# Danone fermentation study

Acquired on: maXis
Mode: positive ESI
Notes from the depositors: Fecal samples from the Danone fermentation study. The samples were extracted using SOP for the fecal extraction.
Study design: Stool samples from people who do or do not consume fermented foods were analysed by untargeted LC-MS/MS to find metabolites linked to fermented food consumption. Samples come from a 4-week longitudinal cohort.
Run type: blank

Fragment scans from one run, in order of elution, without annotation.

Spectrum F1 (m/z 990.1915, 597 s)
#m/z (Th)	Rel. Int.
81.0292	35
99.0793	38
117.0904	58
233.1710	36
337.1012	34
782.8224	28
783.8823	29
841.5853	27
938.3157	34
986.1727	54
986.6926	102
987.2045	273
987.7151	204
988.0138	30
988.2086	111
988.5591	33
988.6696	334
990.1892	1000

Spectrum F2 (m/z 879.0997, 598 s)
#m/z (Th)	Rel. Int.
157.1180	88
175.1350	170
177.1170	147
371.2396	88
421.2232	95
453.2901	84
834.5482	111
856.1075	90
857.0840	129
875.0934	149
875.6202	118
876.1215	568
876.6215	355
876.6744	242
876.7730	86
877.1193	317
877.3027	109
879.0972	1000

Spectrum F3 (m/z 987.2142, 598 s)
#m/z (Th)	Rel. Int.
87.0431	335
113.8544	188
117.0891	303
175.1302	197
261.1689	156
337.0958	188
621.4145	165
671.3956	161
822.8565	188
898.9553	151
904.2183	165
934.7549	161
966.1281	225
966.1700	174
967.5029	165
983.2182	156
983.7090	225
987.2078	1000

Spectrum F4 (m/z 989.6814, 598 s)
#m/z (Th)	Rel. Int.
87.0405	43
145.0880	20
233.1740	23
394.2415	22
603.4050	18
902.5970	19
938.6599	19
938.9934	20
939.6224	18
960.2048	18
965.6903	24
966.6692	25
986.0934	18
986.1764	141
986.6949	105
987.2085	237
987.7026	168
989.6804	1000

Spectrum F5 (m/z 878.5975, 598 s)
#m/z (Th)	Rel. Int.
99.0805	59
115.0747	64
353.2319	47
365.1379	46
525.3555	61
690.4880	47
746.4871	51
783.8622	54
844.6010	52
845.5830	58
855.5883	61
856.0859	92
874.6055	237
875.1066	113
876.1170	226
876.6219	472
876.8264	52
878.5944	1000

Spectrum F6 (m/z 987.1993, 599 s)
#m/z (Th)	Rel. Int.
81.0298	612
87.0451	422
117.0897	279
175.1350	415
233.1714	585
340.9679	272
398.2737	299
532.3644	299
783.9057	320
960.6827	279
966.1609	564
967.6602	673
983.6812	374
984.2579	313
984.6740	293
984.7444	646
985.2407	388
987.2028	1000

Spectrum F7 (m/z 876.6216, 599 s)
#m/z (Th)	Rel. Int.
99.0770	149
157.1206	208
533.2618	162
559.5062	254
592.2620	160
593.2732	292
594.2760	237
855.5934	243
856.0854	143
856.6257	154
872.5803	290
873.0715	421
873.5066	147
873.5974	1000
874.1143	660
874.6171	388
875.1059	173
876.6196	329

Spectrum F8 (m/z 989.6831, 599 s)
#m/z (Th)	Rel. Int.
81.0316	24
87.0438	51
117.0903	45
175.1284	27
313.1945	21
337.1037	18
365.1329	17
783.5443	19
903.1146	20
965.6512	20
966.1462	35
966.6448	23
967.1896	23
986.1844	114
986.6843	195
987.2082	227
987.7048	224
989.6823	1000

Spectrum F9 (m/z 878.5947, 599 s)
#m/z (Th)	Rel. Int.
157.1188	48
186.1251	53
366.1410	80
844.0668	53
855.5911	140
856.1023	105
856.5999	101
874.1027	127
874.5612	52
874.6203	67
875.1199	65
875.5871	64
875.6332	46
876.1221	219
876.3203	64
876.6161	147
876.9581	45
878.6041	1000

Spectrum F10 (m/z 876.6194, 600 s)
#m/z (Th)	Rel. Int.
115.0738	106
215.1641	133
337.1069	110
535.2619	129
592.2663	118
594.2710	410
595.2822	104
855.5978	167
856.1140	106
856.6003	137
872.5741	946
873.0779	524
873.5926	1000
873.6617	149
874.1025	743
874.6159	385
875.1102	197
876.6210	779

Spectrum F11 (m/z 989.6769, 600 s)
#m/z (Th)	Rel. Int.
81.0311	24
87.0414	78
117.0936	21
175.1329	25
233.1781	22
417.2386	17
938.1371	20
965.6577	35
966.1597	53
966.6719	52
985.7538	17
986.1815	175
986.6872	195
987.2031	248
987.5751	17
987.7045	180
987.9005	18
989.6836	1000

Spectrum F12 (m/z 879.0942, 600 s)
#m/z (Th)	Rel. Int.
99.0798	39
157.1212	81
247.8365	34
257.1685	54
351.7511	34
677.9556	33
783.5248	46
826.5763	65
855.5754	86
856.0932	36
858.0739	38
875.2847	49
875.6649	35
876.1125	206
876.6235	419
876.7101	37
877.1237	143
879.1013	1000

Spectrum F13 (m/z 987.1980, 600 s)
#m/z (Th)	Rel. Int.
87.0425	837
101.0706	163
117.0905	329
175.1323	147
200.1189	160
233.1736	240
258.1673	147
939.6421	201
965.6576	805
966.1553	300
966.6675	304
967.1559	252
983.7020	268
984.2086	153
984.7317	275
985.2186	185
985.6956	179
987.1926	1000

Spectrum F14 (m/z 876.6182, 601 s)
#m/z (Th)	Rel. Int.
244.1706	90
371.2405	90
460.2203	121
534.2563	275
593.2721	307
594.2763	267
595.2714	144
826.5731	102
855.5911	197
856.1016	165
856.6328	94
872.5828	438
873.0827	331
873.6035	1000
874.1050	455
874.6035	355
875.1108	102
876.6181	428

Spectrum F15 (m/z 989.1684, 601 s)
#m/z (Th)	Rel. Int.
87.0406	76
117.0903	47
233.1772	17
285.1658	15
337.1112	21
429.2833	15
961.1834	18
965.6581	53
966.1595	33
967.1561	19
984.9819	15
986.1851	318
986.6862	276
987.1100	20
987.1928	268
987.3347	18
987.5843	15
989.1644	1000

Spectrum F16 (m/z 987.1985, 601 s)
#m/z (Th)	Rel. Int.
87.0428	553
117.0862	120
145.0877	83
175.1282	229
203.1261	229
337.1004	113
783.5323	113
802.8904	103
908.1341	81
965.6515	445
966.1687	379
966.6740	224
967.1829	144
983.7256	231
984.2123	185
984.7200	196
985.6729	129
987.1960	1000

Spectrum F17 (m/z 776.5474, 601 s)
#m/z (Th)	Rel. Int.
81.0290	483
99.0799	510
117.0886	1000
215.1416	512
305.8731	510
389.2498	457
409.2687	631
409.7699	577
438.2914	737
447.2894	462
467.3069	950
496.3299	636
505.3350	572
525.3519	684
563.3799	452
583.3900	514
621.4205	545
737.4998	830

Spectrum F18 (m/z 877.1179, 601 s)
#m/z (Th)	Rel. Int.
206.1409	98
217.0918	110
534.2559	190
593.2765	225
594.2266	112
594.2756	465
595.2758	173
783.8860	161
784.2251	133
844.5693	125
872.5872	235
873.0740	256
873.5885	1000
874.0992	529
874.6055	394
875.1017	94
875.3555	112
875.6008	165

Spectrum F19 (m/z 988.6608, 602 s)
#m/z (Th)	Rel. Int.
87.0430	115
117.0885	23
175.1287	24
244.1720	18
313.1976	18
417.2434	19
429.2887	18
783.5298	18
965.6530	79
966.1765	38
966.6644	51
984.1996	20
984.7151	24
985.2141	23
986.1865	252
986.6865	341
987.0881	18
988.6623	1000

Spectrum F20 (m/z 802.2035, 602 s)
#m/z (Th)	Rel. Int.
87.0414	463
117.0882	195
200.1176	273
203.1250	186
259.8449	173
331.2304	208
565.7390	182
783.5429	597
783.8838	723
784.2001	545
784.5383	307
799.4875	277
799.6547	251
800.0004	273
800.2456	169
800.2909	165
800.5711	992
802.1994	1000

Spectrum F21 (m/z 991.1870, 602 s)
#m/z (Th)	Rel. Int.
87.0408	45
965.6522	64
966.1650	73
966.6577	62
986.6890	93
987.1946	164
987.6941	95
988.2004	67
988.5515	45
988.6650	870
989.1621	827
989.6740	1000
991.1913	123

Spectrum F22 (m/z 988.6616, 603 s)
#m/z (Th)	Rel. Int.
81.0274	15
87.0422	113
117.0925	28
175.1299	13
203.1264	25
233.1745	17
965.6622	89
966.1671	56
966.6600	24
967.1664	23
984.2014	23
984.7175	20
985.1985	16
986.1816	318
986.6849	266
987.0778	14
988.6615	1000

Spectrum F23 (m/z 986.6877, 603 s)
#m/z (Th)	Rel. Int.
87.0428	952
99.0815	113
115.0741	100
145.0883	98
175.1342	116
186.1194	94
203.1261	338
417.2530	103
707.4354	92
936.6299	108
965.6570	390
966.1534	295
966.6733	214
967.1478	117
967.6514	100
984.2058	276
984.7081	178
986.6846	1000

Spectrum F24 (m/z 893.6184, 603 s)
#m/z (Th)	Rel. Int.
193.1484	104
199.1450	95
261.1486	104
393.9776	98
475.3080	92
539.2424	233
783.8873	101
784.5570	167
833.6215	127
841.1904	104
841.5873	153
841.9224	184
881.5801	98
889.6926	124
891.1396	141
891.6454	392
891.7468	135
893.6168	1000

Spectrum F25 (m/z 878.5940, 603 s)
#m/z (Th)	Rel. Int.
175.1337	89
429.2797	65
783.5393	85
792.0495	68
855.5881	128
855.6231	124
856.0881	137
856.5974	102
874.1153	102
874.4832	96
874.5859	119
874.7516	72
874.9363	76
875.1086	115
875.6170	109
876.1147	359
876.6232	306
878.6000	1000

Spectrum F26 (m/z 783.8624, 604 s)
#m/z (Th)	Rel. Int.
117.0886	134
175.1323	120
305.8694	126
363.9122	148
409.2635	153
438.2888	165
467.3084	222
467.8172	104
496.3248	109
505.3326	179
525.3507	133
554.3726	150
563.3715	130
621.4211	117
679.4600	156
737.5022	222
781.8870	609
782.2241	1000

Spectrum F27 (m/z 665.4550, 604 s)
#m/z (Th)	Rel. Int.
81.0288	511
87.0437	1000
99.0798	358
117.0901	653
200.1216	500
203.1281	636
215.1465	477
229.1404	489
247.8287	659
287.1857	511
311.2956	716
371.2381	369
505.3478	375
651.4230	438
661.4524	375
662.4616	369
663.4619	619
665.4551	994

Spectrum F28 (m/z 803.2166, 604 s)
#m/z (Th)	Rel. Int.
87.0411	159
101.0974	188
200.1198	343
409.2640	317
438.2848	152
496.3417	149
496.8486	155
783.5351	395
783.8617	722
784.1711	172
784.2106	511
784.5381	230
799.5225	204
800.5312	301
800.8958	486
801.2188	233
801.5512	388
803.2095	1000

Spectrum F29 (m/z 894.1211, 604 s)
#m/z (Th)	Rel. Int.
87.0423	184
99.0785	170
117.0866	84
157.1220	90
235.1597	92
337.1101	88
429.2769	80
510.2740	78
681.9797	86
783.5521	82
815.0325	92
841.9078	96
891.1481	311
891.3120	86
891.6546	178
892.0989	129
892.1397	143
894.1192	1000

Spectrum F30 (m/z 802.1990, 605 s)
#m/z (Th)	Rel. Int.
81.0279	381
87.0408	657
101.0936	366
115.0803	493
117.0888	403
200.1197	567
203.1266	508
418.3055	440
510.3350	343
783.5336	709
783.8657	1000
784.2205	649
784.5383	582
799.4946	448
799.5781	530
799.9008	530
800.0686	336
800.5560	926
